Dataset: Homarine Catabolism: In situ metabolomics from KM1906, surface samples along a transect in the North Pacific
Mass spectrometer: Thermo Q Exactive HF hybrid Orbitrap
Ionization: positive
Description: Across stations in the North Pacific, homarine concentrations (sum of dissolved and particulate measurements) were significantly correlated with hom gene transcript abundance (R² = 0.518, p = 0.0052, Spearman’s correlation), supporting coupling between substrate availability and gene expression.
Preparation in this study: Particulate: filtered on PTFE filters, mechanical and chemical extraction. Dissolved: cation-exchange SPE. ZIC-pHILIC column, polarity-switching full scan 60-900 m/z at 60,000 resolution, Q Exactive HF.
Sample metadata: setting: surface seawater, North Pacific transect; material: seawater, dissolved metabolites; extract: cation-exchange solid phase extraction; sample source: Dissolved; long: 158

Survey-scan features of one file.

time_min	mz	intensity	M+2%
12.83	275.928	3.4e4	-
12.83	398.913	2.9e4	-
12.83	274.910	2.3e4	-
12.83	360.852	2.0e4	-
12.83	169.086	1.6e4	-
12.83	185.154	1.5e4	-
12.83	139.050	1.5e4	-
12.85	202.922	6.4e4	-
12.85	280.900	2.7e4	-
12.85	438.829	2.6e4	-
12.85	157.122	1.8e4	-
12.85	502.881	1.6e4	-
12.85	298.909	1.5e4	-
12.87	274.894	2.0e4	-
12.90	186.944	2.3e4	-
12.90	120.972	2.2e4	-
12.90	315.986	2.0e4	-
12.90	274.959	1.9e4	-
12.90	294.877	1.8e4	-
12.90	123.081	1.6e4	-
12.90	368.098	1.6e4	-
12.91	240.918	6.1e4	-
12.91	299.943	1.7e4	-
12.91	139.075	1.5e4	-
12.93	378.862	5.2e4	-
12.93	322.867	2.0e4	-
12.93	404.859	1.8e4	-
12.93	252.045	1.5e4	-
12.94	358.877	2.3e4	-
12.94	100.040	1.7e4	-
12.94	620.780	1.6e4	-
12.94	506.852	1.6e4	-
12.94	136.062	1.5e4	-
12.94	344.892	1.5e4	-
12.96	279.903	3.3e4	-
12.96	202.144	1.8e4	-
12.96	127.112	1.7e4	-
12.98	268.893	2.6e4	-
12.98	153.077	1.8e4	-
12.98	353.936	1.7e4	-
12.98	272.143	1.7e4	-
12.98	249.185	1.5e4	-
12.99	301.884	1.7e4	-
13.01	109.065	1.7e4	-
13.02	172.097	1.8e4	-
13.04	357.880	2.2e4	-
13.05	186.952	1.5e4	-
13.07	401.887	6.2e4	-
13.08	162.929	6.2e4	-
13.08	141.074	1.5e4	-
13.10	111.117	1.6e4	-
13.10	274.932	1.6e4	-
13.13	66.035	1.6e4	-
13.13	191.988	1.5e4	-
13.15	212.165	1.5e4	-
13.18	307.150	1.9e4	-
13.21	77.039	2.5e4	-
13.21	101.079	1.6e4	-
13.23	473.897	2.6e4	-
13.24	96.958	4.5e4	-
13.24	476.891	2.2e4	-
13.27	121.101	1.5e4	-
13.29	170.118	1.5e4	-
13.30	152.128	1.8e4	-
13.30	416.861	1.6e4	-
13.32	477.869	2.0e4	-
13.32	218.009	1.9e4	-
13.32	124.041	1.9e4	-
13.35	222.964	4.2e4	-
13.35	294.877	1.5e4	-
13.37	200.982	4.9e4	-
13.37	475.893	3.3e4	-
13.37	468.942	1.8e4	-
13.37	620.780	1.8e4	-
13.37	560.813	1.6e4	-
13.40	183.102	1.8e4	-
13.43	315.300	1.7e4	-
13.45	479.864	2.8e4	-
13.46	397.915	4.6e4	-
13.48	244.946	1.8e4	-
13.48	660.816	1.5e4	-
13.49	136.076	1.6e4	-
13.49	344.892	1.6e4	-
13.51	600.849	2.4e4	-
13.51	76.076	1.8e4	-
13.51	404.859	1.7e4	-
13.51	143.040	1.7e4	-
13.56	395.920	4.4e4	-
13.56	122.006	3.2e4	-
13.56	482.836	2.4e4	-
13.56	582.839	2.3e4	-
13.56	136.950	2.3e4	-
13.56	274.931	1.8e4	-
13.56	215.164	1.5e4	-
13.56	211.169	1.5e4	-
13.57	382.877	6.7e4	-
13.57	399.891	6.1e4	-
13.57	422.869	4.3e4	-
13.57	402.884	4.3e4	-
13.57	440.906	2.5e4	-
13.59	362.928	2.0e4	-
13.59	212.165	1.9e4	-
13.59	547.915	1.8e4	-
13.59	458.913	1.5e4	-
13.60	140.021	2.1e4	-
13.60	604.820	1.9e4	-
13.60	364.866	1.5e4	-
13.62	457.880	2.3e4	-
13.62	159.065	1.9e4	-
13.63	314.147	1.6e4	-
13.63	140.126	1.5e4	-
13.65	322.910	8.0e4	-
13.65	500.890	2.3e4	-
13.65	164.930	2.1e4	-
13.65	578.868	2.0e4	-
13.65	656.845	1.5e4	-
13.67	480.860	1.8e4	-
13.67	261.143	1.7e4	-
13.70	130.065	1.6e4	-
13.73	60.058	5.5e4	-
13.73	123.081	1.5e4	-
13.74	542.914	3.3e4	-
13.74	420.930	1.7e4	-
13.76	124.040	1.8e4	-
13.78	313.983	3.5e4	-
13.79	159.022	5.0e4	-
13.79	308.939	3.7e4	-
13.79	309.973	3.4e4	-
13.79	286.957	3.3e4	-
13.79	152.128	2.4e4	-
13.79	97.051	2.0e4	-
13.79	185.117	1.9e4	-
13.79	93.045	1.9e4	-
13.79	185.154	1.8e4	-
13.79	81.070	1.7e4	-
13.79	202.180	1.5e4	-
13.81	268.947	7.4e4	-
13.81	96.056	7.0e4	-
13.81	85.051	6.9e4	-
13.81	318.939	5.2e4	-
13.81	120.056	5.1e4	-
13.81	69.045	4.2e4	-
13.81	123.055	3.7e4	-
13.81	107.061	2.3e4	-
13.81	86.097	2.2e4	-
13.81	340.267	2.1e4	-
13.81	261.143	1.8e4	-
13.81	108.045	1.8e4	-
13.81	102.067	1.7e4	-
13.81	179.064	1.6e4	-
13.81	135.067	1.6e4	-
13.81	182.027	1.5e4	-
13.81	108.056	1.5e4	-
13.81	140.107	1.5e4	-
13.82	470.940	6.3e4	-
13.82	364.027	3.6e4	-
13.82	602.881	3.2e4	-
13.82	390.964	3.0e4	-
13.82	321.967	2.5e4	-
13.82	642.874	2.3e4	-
13.82	448.959	1.6e4	-
13.82	140.143	1.6e4	-
13.84	524.904	4.2e4	-
13.84	77.039	3.7e4	-
13.84	262.938	2.4e4	-
13.84	70.041	2.1e4	-
13.84	127.112	2.0e4	-
13.84	364.935	1.9e4	-
13.84	277.098	1.8e4	-
13.84	128.082	1.7e4	-
13.84	227.256	1.7e4	-
13.84	214.905	1.6e4	-
13.84	89.060	1.6e4	-
13.84	213.278	1.5e4	-
13.84	451.928	1.5e4	-
13.85	144.138	3.9e4	-
13.85	270.041	3.2e4	-
13.85	456.883	3.1e4	-
13.85	113.060	2.0e4	-
13.85	319.107	1.9e4	-
13.87	110.060	1.9e4	-
13.87	284.294	1.8e4	-
13.87	272.143	1.8e4	-
13.87	84.081	1.7e4	-
13.87	249.185	1.6e4	-
13.88	213.077	2.1e4	-
13.88	170.154	1.6e4	-
13.88	230.175	1.6e4	-
13.88	211.169	1.5e4	-
13.88	227.259	1.5e4	-
13.90	369.135	2.0e4	-
13.90	115.087	1.8e4	-
13.91	124.041	1.8e4	-
13.91	82.066	1.5e4	-
13.95	97.084	1.9e4	-
13.95	381.880	1.9e4	-
13.95	123.081	1.7e4	-
13.95	368.097	1.6e4	-
13.95	66.034	1.5e4	-
13.96	383.876	2.0e4	-
13.96	522.872	1.8e4	-
13.96	435.951	1.7e4	-
13.96	72.045	1.6e4	-
13.96	274.910	1.6e4	-
13.96	404.859	1.6e4	-
13.96	506.852	1.5e4	-
13.98	321.914	2.1e4	-
13.99	275.928	2.0e4	-
13.99	230.248	2.0e4	-
13.99	356.279	1.9e4	-
13.99	166.064	1.7e4	-
13.99	518.901	1.7e4	-
13.99	140.126	1.6e4	-
14.01	469.938	6.1e4	-
14.01	220.925	3.9e4	-
14.01	304.899	3.1e4	-
14.01	596.878	2.0e4	-
14.01	208.934	1.9e4	-
14.01	502.881	1.7e4	-
14.01	547.915	1.7e4	-
14.01	504.861	1.7e4	-
14.01	416.861	1.6e4	-
14.01	195.088	1.6e4	-
14.01	600.849	1.5e4	-
14.02	164.930	2.2e4	-
14.02	357.973	1.8e4	-
14.02	252.045	1.5e4	-
14.04	142.948	4.2e4	-
14.04	134.966	3.8e4	-
14.04	244.933	2.1e4	-
14.06	130.061	1.7e4	-
14.09	156.948	3.9e4	-
14.09	172.097	2.0e4	-
14.09	178.123	1.7e4	-
14.10	185.117	1.5e4	-
14.13	186.952	2.1e4	-
14.13	299.932	1.5e4	-
14.15	498.855	5.7e4	-
14.15	204.913	5.3e4	-
14.15	180.894	2.7e4	-
14.15	338.885	2.2e4	-
14.15	442.859	1.8e4	-
14.15	520.837	1.6e4	-
14.15	227.259	1.5e4	-
14.17	420.877	4.6e4	-
14.17	300.928	3.5e4	-
14.17	342.900	3.2e4	-
14.17	239.922	2.9e4	-
14.17	306.852	2.0e4	-
14.17	224.979	1.9e4	-
14.17	354.026	1.7e4	-
14.17	576.832	1.6e4	-
14.18	240.956	4.3e4	-
14.18	618.804	2.5e4	-
14.18	295.973	2.3e4	-
14.18	166.916	1.8e4	-
14.20	378.905	5.3e4	-
14.20	284.870	5.3e4	-
14.20	520.355	2.6e4	-
14.20	184.949	2.5e4	-
14.20	354.051	2.3e4	-
14.20	493.899	2.0e4	-
14.20	303.914	2.0e4	-
14.20	451.927	1.6e4	-
14.20	540.827	1.6e4	-
14.20	84.045	1.5e4	-
14.21	260.001	6.8e4	-
14.21	158.912	3.1e4	-
14.21	261.942	2.3e4	-
14.21	319.879	2.0e4	-
14.21	209.154	1.6e4	-
14.23	340.865	5.0e4	-
14.23	278.862	4.3e4	-
14.23	373.950	3.7e4	-
14.23	460.814	2.9e4	-
14.23	497.831	2.5e4	-
14.23	404.819	2.3e4	-
14.23	417.846	2.1e4	-
14.23	502.787	2.0e4	-
14.23	384.832	1.6e4	-
14.24	264.884	3.8e4	-
14.24	297.897	2.5e4	-
14.24	251.985	2.0e4	-
14.24	380.884	1.8e4	-
14.24	259.928	1.6e4	-
14.24	243.992	1.6e4	-
14.26	372.926	8.1e4	-
14.26	240.906	5.8e4	-
14.26	285.964	5.7e4	-
14.26	166.014	4.7e4	-
14.26	377.882	4.6e4	-
14.26	607.869	3.6e4	-
14.26	144.934	3.1e4	-
14.26	412.891	2.2e4	-
14.26	166.050	2.1e4	-
14.26	281.008	2.0e4	-
14.26	335.910	2.0e4	-
14.26	455.859	1.9e4	-
14.26	241.003	1.9e4	-
14.26	164.107	1.5e4	-
14.27	235.950	6.2e4	-
14.27	115.095	4.7e4	-
14.27	492.876	3.1e4	-
14.27	366.909	3.1e4	-
14.27	445.948	2.8e4	-
14.27	375.929	2.3e4	-
14.27	112.095	1.9e4	-
14.27	601.852	1.8e4	-
14.27	215.961	1.6e4	-
14.27	120.957	1.5e4	-
14.29	487.920	7.1e4	-
14.29	179.010	5.0e4	-
14.29	396.395	1.7e4	-
14.29	565.898	1.5e4	-
14.31	330.954	2.2e4	-
14.31	290.961	1.5e4	-
14.34	139.988	4.0e4	-
14.34	832.901	2.6e4	-
14.34	480.005	2.5e4	-
14.34	174.112	1.9e4	-
14.34	333.968	1.8e4	-
14.35	251.991	6.4e4	-
14.35	602.914	6.1e4	-
14.35	717.908	4.6e4	-
14.35	827.946	3.8e4	-
14.35	714.949	2.5e4	-
14.35	254.973	2.3e4	-
14.35	670.980	1.9e4	-
14.35	182.027	1.6e4	-
14.35	172.097	1.5e4	-
14.37	230.995	7.7e4	-
14.37	223.977	6.1e4	-
14.37	250.017	3.3e4	-
14.37	481.903	2.4e4	-
14.37	151.096	1.7e4	-
14.39	707.997	7.7e4	28
14.39	135.024	3.7e4	-
14.39	822.991	3.3e4	-
14.39	575.977	3.0e4	-
14.39	595.000	2.9e4	-
14.39	599.955	2.5e4	-
14.39	440.993	2.2e4	-
14.39	711.891	1.8e4	-
14.40	325.999	1.7e4	-
14.40	365.011	1.5e4	-
14.40	139.979	1.5e4	-
14.42	484.961	2.4e4	-
14.42	596.897	2.1e4	-
14.42	407.935	2.0e4	-
14.42	350.944	1.8e4	-
14.43	97.017	1.8e4	-
14.43	340.348	1.5e4	-
14.45	161.059	2.1e4	-
14.45	211.005	1.7e4	-
14.45	675.936	1.6e4	-
14.45	719.905	1.5e4	-
14.45	447.347	1.5e4	-
14.45	374.922	1.5e4	-
14.47	111.044	1.8e4	-
14.48	292.942	3.5e4	-
14.48	722.863	2.9e4	-
14.48	402.867	1.8e4	-
14.48	303.914	1.7e4	-
14.48	259.928	1.7e4	-
14.50	405.913	2.6e4	-
14.50	450.904	2.6e4	-
14.50	486.859	2.3e4	-
14.50	244.024	2.2e4	-
14.51	382.837	8.1e4	-
14.51	278.862	3.8e4	-
14.51	373.950	3.2e4	-
14.51	520.355	2.5e4	-
14.51	176.961	2.0e4	-
14.51	612.824	1.5e4	-
14.53	264.884	3.6e4	-
14.53	338.924	2.7e4	-
14.53	156.991	2.2e4	-
14.53	236.985	1.8e4	-
14.53	297.897	1.7e4	-
14.53	198.943	1.6e4	-
14.53	149.117	1.6e4	-
14.55	354.051	2.1e4	-
14.55	451.927	2.0e4	-
14.56	284.870	5.4e4	-
14.56	180.894	3.7e4	-
14.56	218.975	3.6e4	-
14.56	342.900	2.7e4	-
14.56	618.804	2.1e4	-
14.56	306.852	1.7e4	-
14.56	415.922	1.5e4	-
14.56	202.997	1.5e4	-
14.58	420.877	5.1e4	-
14.58	498.855	5.0e4	-
14.58	378.905	5.0e4	-
14.58	204.913	4.5e4	-
14.58	240.956	3.5e4	-
14.58	239.922	3.3e4	-
14.58	354.026	2.0e4	-
14.58	224.979	1.9e4	-
14.58	166.916	1.8e4	-
